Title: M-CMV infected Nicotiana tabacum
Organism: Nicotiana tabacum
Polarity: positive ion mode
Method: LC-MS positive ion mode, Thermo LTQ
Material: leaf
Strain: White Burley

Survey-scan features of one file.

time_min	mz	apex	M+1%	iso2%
5.97	686.7	5.7e4	-	-
5.97	301.3	5.5e4	-	-
5.97	784.7	5.5e4	-	-
5.97	880.0	4.6e4	-	-
5.97	377.2	4.4e4	-	-
5.97	589.7	4.3e4	41	-
5.97	818.7	4.2e4	49	-
5.97	602.4	4.1e4	23	-
5.97	673.7	4.1e4	-	-
5.97	787.8	4.0e4	-	-
5.97	706.8	3.8e4	-	-
5.97	870.9	3.4e4	-	-
5.97	891.6	3.3e4	-	-
5.97	726.5	3.2e4	51	-
5.97	905.8	3.1e4	-	-
5.97	588.8	2.9e4	-	-
5.97	359.3	2.9e4	-	-
5.97	970.0	2.9e4	-	-
5.97	369.4	2.4e4	-	-
5.97	731.6	2.2e4	-	-
5.97	856.0	2.2e4	-	-
5.97	852.8	2.2e4	-	-
5.97	764.8	2.1e4	-	-
5.97	633.6	2.1e4	-	-
5.97	840.7	1.8e4	73	-
5.97	740.5	1.8e4	-	-
5.97	859.4	1.7e4	-	-
5.97	341.5	1.6e4	-	-
5.97	822.6	1.6e4	-	-
5.97	642.8	1.6e4	-	-
5.97	763.9	1.5e4	-	-
5.97	823.7	1.5e4	-	-
5.97	750.7	1.4e4	-	-
5.98	961.9	4.7e4	85	-
5.98	659.8	3.2e4	-	-
5.98	536.2	2.8e4	-	-
5.98	855.6	2.6e4	-	-
5.98	997.6	2.4e4	-	-
5.98	683.3	2.2e4	-	-
5.98	853.9	2.1e4	86	-
5.98	738.2	1.8e4	-	-
5.98	122.2	1.5e4	-	-
5.98	672.5	3.6e4	-	-
5.98	558.5	2.7e4	-	-
5.98	956.0	2.3e4	75	-
5.98	745.1	1.6e4	-	-
5.98	743.9	1.6e4	-	-
5.99	557.7	3.7e4	-	-
5.99	865.3	3.2e4	69	30
5.99	669.7	1.8e4	-	-
5.99	668.8	1.8e4	-	-
5.99	677.8	1.7e4	-	-
5.99	597.7	1.6e4	-	-
5.99	538.4	1.5e4	-	-
5.99	514.4	1.5e4	-	-
5.99	531.6	1.5e4	-	-
6.00	513.5	2.6e4	-	-
6.00	344.4	2.1e4	-	-
6.00	727.3	1.9e4	-	-
6.00	546.5	1.6e4	-	-
6.00	873.8	1.5e4	-	-
6.00	310.5	5.0e4	-	-
6.01	822.9	2.1e4	-	-
6.01	879.7	1.9e4	-	-
6.02	388.1	5.7e4	38	-
6.02	687.8	4.4e4	-	-
6.02	954.9	3.4e4	-	-
6.02	371.2	2.3e4	-	-
6.02	674.8	1.8e4	-	-
6.02	709.7	1.7e4	56	-
6.02	751.6	1.6e4	-	-
6.02	843.1	3.4e4	-	-
6.02	647.7	2.2e4	-	-
6.02	947.9	2.1e4	-	-
6.02	480.4	1.5e4	-	-
6.03	591.6	3.9e4	-	-
6.03	485.6	2.9e4	38	-
6.03	592.4	2.5e4	-	-
6.03	463.4	2.4e4	-	-
6.03	733.8	1.7e4	-	-
6.04	933.9	6.2e4	-	-
6.04	449.3	4.4e4	-	-
6.04	734.2	3.0e4	56	-
6.04	769.7	2.8e4	-	-
6.04	753.7	2.2e4	-	-
6.04	730.8	1.8e4	-	-
6.04	838.9	1.7e4	-	-
6.04	443.6	1.6e4	-	-
6.04	464.4	1.4e4	-	-
6.04	686.5	5.5e4	-	-
6.04	788.8	3.0e4	-	-
6.04	691.7	2.6e4	-	-
6.04	517.3	1.6e4	-	-
6.04	958.8	1.5e4	-	-
6.05	691.9	2.4e4	-	-
6.05	609.7	2.1e4	-	-
6.05	105.4	2.0e4	-	-
6.05	832.6	2.0e4	-	-
6.05	324.5	1.7e4	-	-
6.05	908.3	1.6e4	-	-
